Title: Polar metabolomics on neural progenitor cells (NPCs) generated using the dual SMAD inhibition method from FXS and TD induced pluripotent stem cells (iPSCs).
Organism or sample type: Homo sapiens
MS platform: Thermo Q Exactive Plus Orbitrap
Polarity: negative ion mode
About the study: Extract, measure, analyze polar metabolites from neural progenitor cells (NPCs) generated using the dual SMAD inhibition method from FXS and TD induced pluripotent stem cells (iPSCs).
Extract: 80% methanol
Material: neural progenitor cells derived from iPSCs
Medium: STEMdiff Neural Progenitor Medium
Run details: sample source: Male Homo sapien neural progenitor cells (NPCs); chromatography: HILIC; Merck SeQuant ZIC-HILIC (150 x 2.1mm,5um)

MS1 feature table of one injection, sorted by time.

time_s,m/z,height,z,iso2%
371,158.071,6.1e5,-,-
371,176.046,6.0e5,-,-
371,169.051,5.9e5,-,-
371,204.088,5.9e5,-,-
371,203.057,5.6e5,-,-
371,243.100,5.5e5,1,-
371,158.035,5.5e5,-,-
371,230.104,5.5e5,-,-
371,229.084,5.4e5,-,-
371,185.046,5.3e5,-,-
371,239.105,5.2e5,-,-
371,199.062,5.1e5,-,-
371,162.030,4.8e5,-,-
371,177.041,4.7e5,-,-
371,232.084,4.7e5,-,-
371,149.035,4.5e5,-,-
371,240.089,4.4e5,-,-
371,242.105,4.4e5,-,-
371,218.104,4.4e5,-,-
371,143.035,4.2e5,-,-
371,76.987,4.2e5,-,-
371,226.073,4.1e5,-,-
371,224.094,4.1e5,-,-
371,153.030,4.1e5,-,-
371,141.029,4.0e5,-,-
371,117.045,4.0e5,-,-
371,213.078,3.9e5,-,-
371,155.045,3.8e5,-,-
371,223.073,3.8e5,-,-
371,170.046,3.7e5,-,-
371,189.041,3.6e5,-,-
371,172.051,3.5e5,-,-
371,227.105,3.5e5,-,-
371,187.073,3.4e5,-,-
371,106.043,3.3e5,-,-
371,180.041,3.2e5,-,-
371,147.055,3.1e5,-,-
371,269.116,3.1e5,-,-
371,243.062,3.1e5,-,-
371,178.073,3.0e5,-,-
